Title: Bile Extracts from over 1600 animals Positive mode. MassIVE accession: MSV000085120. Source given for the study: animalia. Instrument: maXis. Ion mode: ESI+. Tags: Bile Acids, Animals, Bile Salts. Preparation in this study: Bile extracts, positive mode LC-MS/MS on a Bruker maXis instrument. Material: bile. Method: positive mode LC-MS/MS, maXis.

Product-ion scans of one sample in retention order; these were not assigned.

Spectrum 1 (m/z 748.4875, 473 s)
385.2323 999
184.0738 358
386.2355 202
395.2931 97
387.2353 49
287.1311 37
397.2391 27
281.2190 24
396.3004 24
426.2620 21
383.2188 20
185.0749 19
281.2445 18
215.1788 18
124.9968 18
255.2057 16
745.4772 16
145.1009 16
395.2412 16
299.2604 15
396.2683 15
748.4844 14
186.0806 14
398.2497 14
397.3140 13
711.5696 13
413.3081 12
97.1034 12
299.2355 12
245.2210 12
375.2746 12
263.2421 12
159.1165 11
253.1895 11
385.3028 11
730.5086 11

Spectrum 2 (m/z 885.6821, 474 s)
777.6196 999
381.3169 885
795.6237 710
778.6213 577
796.6282 518
813.6409 510
363.3036 474
397.3119 437
395.2952 377
379.3004 328
793.6071 318
814.6453 288
811.6221 280
382.3161 260
831.6512 230
775.5905 223
253.1989 200
832.6615 197
776.6102 196
399.3228 187
281.2218 183
255.2101 172
271.2059 172
794.6095 169
415.3164 166
213.1619 160
251.1776 156
364.2991 154
797.6317 152
413.3012 147
380.3010 147
830.6301 143
361.2955 142
396.2964 139
757.5838 134
812.6294 128

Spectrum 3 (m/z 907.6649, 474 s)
907.6666 999
905.6492 879
271.2035 200
393.3183 143
253.1978 139
904.6463 124
375.3042 115
837.6480 97
255.2105 96
272.2072 89
394.3098 81
904.6089 80
905.4749 79
903.6366 75
411.3225 74
251.1770 72
409.3205 69
379.2931 66
395.2954 59
155.1102 55
427.3247 55
381.3124 54
184.0712 52
855.6655 49
361.2901 48
376.3036 45
269.1953 43
838.6350 43
547.4099 41
315.2334 40
391.2822 38
163.1520 37
407.3322 37
465.3364 36
281.1991 33
227.1755 30

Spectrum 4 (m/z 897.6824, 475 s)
271.2036 999
393.3164 947
375.3025 853
253.1925 574
825.6356 290
251.1782 289
411.3255 287
255.2121 285
394.3196 284
413.3027 283
397.3064 266
379.2946 261
807.6298 260
395.2957 252
376.3055 239
843.6423 219
453.3345 210
381.3102 206
395.3230 203
789.6154 198
272.2082 191
269.1917 180
363.2992 169
254.1954 156
409.3003 151
415.3239 147
293.2241 141
225.1637 140
281.2300 137
396.2930 137
826.6548 131
273.2133 119
790.6339 119
323.2386 117
267.2062 114
809.6349 111

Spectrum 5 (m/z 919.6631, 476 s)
919.6633 999
917.6452 826
471.3057 62
184.0678 53
915.6230 40
917.4299 40
916.5862 37
471.2719 36
469.2924 32
916.6358 29
200.9440 24
411.2737 24
916.6860 23
348.1520 23
783.5584 23
549.3509 21
482.3784 21
270.9824 20
495.3442 20
471.1526 19
552.3442 19
250.1587 19
514.3978 18
536.2910 18
439.2856 17
384.2958 17
503.2401 17
387.2444 17
426.3098 17
501.3273 17
158.9716 16
263.1135 16
510.2509 16
185.0799 16
265.1640 16
338.1826 16

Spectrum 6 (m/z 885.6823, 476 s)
381.3132 999
363.3008 779
253.1958 390
776.6061 389
382.3125 384
379.2991 367
775.6047 362
184.0743 348
397.2981 334
777.6084 326
793.6048 322
796.6229 317
395.2950 304
255.2101 298
795.6256 294
813.6456 261
399.3224 254
794.6006 235
364.3137 229
811.6196 213
363.2568 205
413.2978 205
814.6259 195
778.6319 192
829.6349 190
831.6600 180
251.1763 171
377.2910 171
812.6467 170
830.6323 153
254.2024 149
415.3099 146
797.6439 137
758.6011 136
393.2840 136
361.2862 134

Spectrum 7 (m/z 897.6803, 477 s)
375.3036 999
393.3149 996
271.2068 751
253.1998 504
255.2097 473
251.1736 382
807.6291 359
397.3070 338
394.3162 314
411.3204 308
381.3105 264
789.6100 239
376.3070 238
395.2975 238
379.2980 217
808.6346 212
254.1998 194
281.2260 192
825.6550 189
412.3237 188
269.1885 184
273.2216 179
253.1713 175
333.2523 169
377.3101 169
361.2914 167
843.6557 164
272.2099 160
398.3133 152
827.6537 152
213.1691 148
790.6213 148
215.1861 143
809.6538 143
267.2021 133
297.2205 132

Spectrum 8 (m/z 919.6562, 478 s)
919.6644 999
917.6497 626
917.5270 132
393.2657 89
184.0735 73
471.3053 67
917.4349 58
411.2907 53
916.6163 52
397.3092 52
415.3273 51
411.2593 51
477.2386 44
915.6392 38
485.3058 38
463.2254 36
235.0914 33
399.2462 33
457.3277 33
394.2802 33
165.1348 32
412.2814 32
397.2235 32
283.2110 31
477.3392 30
379.3009 30
789.9866 30
697.5330 30
280.2221 29
915.5246 29
410.2816 28
638.4181 28
435.3485 28
782.5661 28
281.2313 28
153.0640 27

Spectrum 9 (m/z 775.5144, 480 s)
399.2481 999
184.0734 683
400.2536 264
397.2331 69
287.1258 50
401.2572 41
301.1400 39
185.0790 25
399.1379 23
440.2784 22
398.2406 20
189.0173 16
125.0007 12
411.2444 11
773.5876 11
772.5778 11
288.1305 11
385.2321 10
400.1283 10

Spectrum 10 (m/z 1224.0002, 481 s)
423.3212 999
441.3329 304
424.3228 289
464.3483 100
442.3383 71
425.3301 39
823.6639 36
465.3446 34
824.6538 19
443.3392 15
442.2513 11
825.6648 11

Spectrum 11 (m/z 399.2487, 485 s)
399.2463 999
365.3132 602
383.3287 490
175.1131 466
171.1166 411
159.1198 368
184.0706 352
173.1339 335
147.1153 311
189.1284 308
384.3274 302
107.0875 286
157.0992 249
199.1409 235
109.1000 231
119.0850 231
145.0999 225
163.1089 221
301.1360 212
193.1906 197
163.1457 196
95.0894 193
149.1348 190
243.1602 180
105.0747 179
161.0933 172
215.1426 168
135.0801 166
201.1648 164
143.0907 155
225.1598 155
271.2048 155
123.1177 154
201.1306 154
340.3047 152
197.1307 151

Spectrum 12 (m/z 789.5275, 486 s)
184.0733 999
399.2465 619
413.2623 585
414.2683 173
400.2529 162
411.2487 121
185.0770 62
412.2518 36
301.1387 29
125.0008 25
415.2631 24
186.0789 13
189.0140 12
440.2776 12
287.1249 12
401.2478 12
397.2231 10
413.1231 10

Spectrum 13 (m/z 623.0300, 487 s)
540.0057 999
623.0301 824
558.0164 318
477.9847 286
393.9719 189
455.9889 175
475.9900 170
415.9695 142
331.9544 124
541.0110 117
413.9776 114
351.9598 67
287.9443 59
478.9749 55
457.9880 47
329.9588 45
333.9457 44
395.9672 44
290.9276 43
125.9942 40
416.9525 40
352.9490 39
373.9636 38
539.8864 37
289.9553 37
291.9283 33
248.9791 33
289.9366 29
602.0260 28
269.9379 27

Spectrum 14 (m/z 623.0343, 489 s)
540.0038 999
623.0300 694
477.9867 399
558.0155 388
393.9698 207
475.9894 153
455.9922 150
413.9749 134
351.9602 120
541.0080 100
415.9696 93
331.9502 90
289.9427 86
559.0207 80
457.9792 78
290.9317 64
247.9355 62
329.9557 61
333.9493 59
287.9464 55
373.9673 53
353.9580 47
416.9601 42
204.9747 41
395.9662 40
495.9967 38
291.9376 37
123.9964 37
391.9732 35
184.0736 34
125.9953 34
331.9173 34
311.9399 32
411.9683 32
349.9667 31
206.9608 31

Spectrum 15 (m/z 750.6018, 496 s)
413.2630 999
414.2648 248
184.0734 128
301.1432 66
415.2656 53
189.0129 27
360.3255 21
302.1462 19
415.3497 12
184.0360 12
315.1659 11
471.3060 11

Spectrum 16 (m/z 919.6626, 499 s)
919.6661 999
917.6334 78
916.6318 65
407.3308 59
271.2057 55
184.0664 49
502.3836 42
653.4545 39
226.9592 39
712.5365 38
391.3050 36
281.2172 33
211.0767 32
480.3431 31
105.0007 31
485.3054 31
107.0870 30
395.3349 30
472.2984 30
491.3551 30
495.3949 30
382.3194 29
529.3683 29
810.2709 29
916.5939 29
245.0818 28
503.3655 28
545.9490 28
308.9889 27
285.1841 27
556.3220 26

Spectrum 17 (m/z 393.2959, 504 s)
149.0255 999
184.0705 427
393.2933 257
264.2725 231
391.3184 85
121.0812 81
391.2155 72
225.1081 70
250.2545 68
150.0240 64
125.0038 62
184.0298 61
138.9565 61
265.2681 59
340.3573 56
148.9889 55
159.1200 55
391.2746 54
111.1252 53
135.1145 53
137.1331 53
123.1248 52

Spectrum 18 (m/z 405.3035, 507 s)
149.0247 999
184.0719 851
264.2682 328
185.0768 128
135.0078 121
233.2254 68
149.9976 61
265.2723 58
403.3504 51
150.0293 50
124.9848 50
125.0054 44
126.0074 40
133.1037 37
200.9573 36
109.1087 35

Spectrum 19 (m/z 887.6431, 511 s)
887.6397 999
885.6149 88
184.0731 49
253.1843 23
441.2690 22
397.3175 20
459.3280 19
471.2925 18
590.2795 17
226.9537 17
472.3161 16
283.9981 16
469.3404 15
481.3077 15
200.9488 14
475.0144 14
883.6052 13
146.9792 13
337.1621 13
421.3133 13
761.5534 13
884.5942 13
296.2208 13
399.3300 13
439.2971 13
393.2981 13
885.4868 12
342.8824 12
462.3181 12
415.3044 12
161.1276 12
514.3404 12
107.0877 11
215.1207 11
315.2079 11
486.3925 11

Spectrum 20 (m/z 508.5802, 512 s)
508.5806 999
284.3304 59
505.3878 46
506.3738 46
184.0761 34
469.3146 30
124.9371 29
341.1998 26
443.3049 25
256.3051 25
226.2162 24
228.2348 23
256.2588 23
343.1508 23
214.1199 23
441.2926 22
101.0605 20
339.1238 20

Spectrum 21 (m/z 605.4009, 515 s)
605.4006 999
225.0753 730
493.2758 262
545.3813 257
603.4586 247
207.0634 219
433.2532 166
197.0876 136
200.9424 128
179.0728 122
226.0695 119
603.3909 118
546.3870 115
189.0557 103
349.2326 82
494.2875 75
243.0897 73
434.2471 72
602.4746 69
321.1297 66
137.0611 62
322.1356 62
161.0631 60
585.4624 57
602.4391 55
489.2909 51
561.2477 48
268.9351 44
603.5309 43
547.3854 43
161.0468 42
335.1680 41
542.4970 40
335.2206 40
151.0805 39
105.0715 37

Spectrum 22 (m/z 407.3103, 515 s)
184.0726 999
264.2684 374
407.3106 117
185.0775 90
405.3146 67
184.0269 65
125.0032 60
149.0309 52
186.0821 46
265.2551 42
148.9946 40

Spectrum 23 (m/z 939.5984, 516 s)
939.6003 999
305.9866 34
662.4003 23
517.3597 22
937.5638 22
937.6103 20
509.3686 19
467.3356 17
184.0726 17
388.8230 16
572.4128 16
937.6747 16
936.6826 15
455.2908 15
253.1902 14
751.5746 14
798.5212 14
533.4048 14
327.2762 13
472.2977 13
524.5707 13
543.4770 13
415.1776 12
604.4248 12
472.8476 12
472.2671 12
184.2056 12
339.1632 12
451.3403 12
431.3983 12
540.8176 12

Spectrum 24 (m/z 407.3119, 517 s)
184.0742 999
264.2673 454
407.3148 217
135.0029 166
149.0227 93
265.2777 71
185.0635 62
124.9897 61
124.9731 59
135.1217 58
405.1756 58
184.9012 49
177.0053 47
305.1347 47
245.0718 45
162.0115 43

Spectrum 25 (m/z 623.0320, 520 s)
623.0300 999
540.0019 920
477.9901 431
558.0142 337
475.9893 265
393.9672 259
455.9856 205
540.9976 176
331.9541 175
415.9752 173
413.9719 118
621.4765 105
457.9799 89
621.4330 88
289.9405 84
333.9474 82
311.9452 74
351.9588 66
395.9663 64
349.9574 63
292.9165 62
247.9364 55
478.9810 52
539.9266 51
620.4281 51
477.8966 50
287.9492 48
329.9573 47
248.9734 47
411.9773 46
268.9894 46
332.9369 46
352.9415 46
559.0186 45
391.9841 44
291.9425 44

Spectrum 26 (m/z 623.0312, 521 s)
540.0053 999
623.0352 994
477.9906 424
558.0211 393
475.9928 338
455.9896 269
393.9663 256
415.9716 185
413.9768 121
541.0056 117
331.9517 116
289.9390 114
457.9792 104
351.9537 97
125.9899 85
269.9408 76
621.4669 76
329.9561 75
245.9383 68
478.9954 65
291.9394 62
373.9684 61
395.9672 58
274.9311 54
336.9475 53
476.9943 52
287.9418 52
539.8585 52
353.9442 50
456.9906 48
292.9215 48
621.3729 47
349.9711 46
226.9498 45
333.9545 44
391.9797 44

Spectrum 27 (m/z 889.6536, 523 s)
889.6560 999
887.6427 212
226.9462 42
471.3114 33
887.4791 30
469.3292 24
283.9962 20
255.2036 20
184.0734 17
441.2939 16
395.2963 15
136.0632 15
711.5767 14
443.3452 13
483.3708 13
281.2331 12
363.2803 12
289.2122 12
479.3775 11
192.9452 11
473.3184 11
887.3282 11
885.5265 11
373.2895 11
343.0996 10
439.3198 10
455.2890 10
469.2985 10
686.5424 10
835.6251 10
473.2926 10
388.8512 10
398.2311 10
470.3691 10
253.1301 10

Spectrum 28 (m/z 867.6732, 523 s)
363.3065 999
381.3172 943
777.6215 688
364.3097 474
397.3081 424
382.3176 408
759.6085 399
415.3217 374
253.1921 351
255.2066 311
184.0765 286
795.6312 285
778.6272 267
778.5881 263
796.6224 240
361.2945 234
813.6324 227
760.6041 213
251.1767 206
395.2906 196
269.1876 190
399.3242 180
396.2985 176
281.2201 162
397.2765 156
814.6411 148
109.1008 137
161.1302 135
365.3106 129
416.3275 129
271.2023 121
256.2161 118
226.9590 114
776.5983 114
413.3041 111
227.1889 110

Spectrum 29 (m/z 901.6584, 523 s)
901.6530 999
899.6401 572
835.6530 161
652.5950 151
226.9498 141
184.0751 121
777.6088 90
469.3336 83
836.6557 69
711.5338 62
711.5009 60
776.5931 60
777.5714 60
776.5292 59
471.2867 56
491.3547 52
294.2091 51
712.5569 47
765.5162 44
810.5759 43
899.7375 42
158.9682 41
341.1484 41
559.1389 41
568.0656 41

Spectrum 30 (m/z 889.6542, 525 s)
889.6518 999
887.6294 664
469.3337 202
470.3336 112
441.3024 104
158.9662 91
469.2919 79
226.9514 76
184.0769 74
242.8432 70
207.9942 63
439.3596 60
253.1968 51
200.9572 47
431.3336 45
267.9261 43
421.3278 43
442.2956 43
509.3033 43
757.5764 42
358.2158 41
446.9117 41
265.1355 40
315.1532 40
475.3729 40
241.0662 40
458.2951 40
750.5841 40
813.6312 40
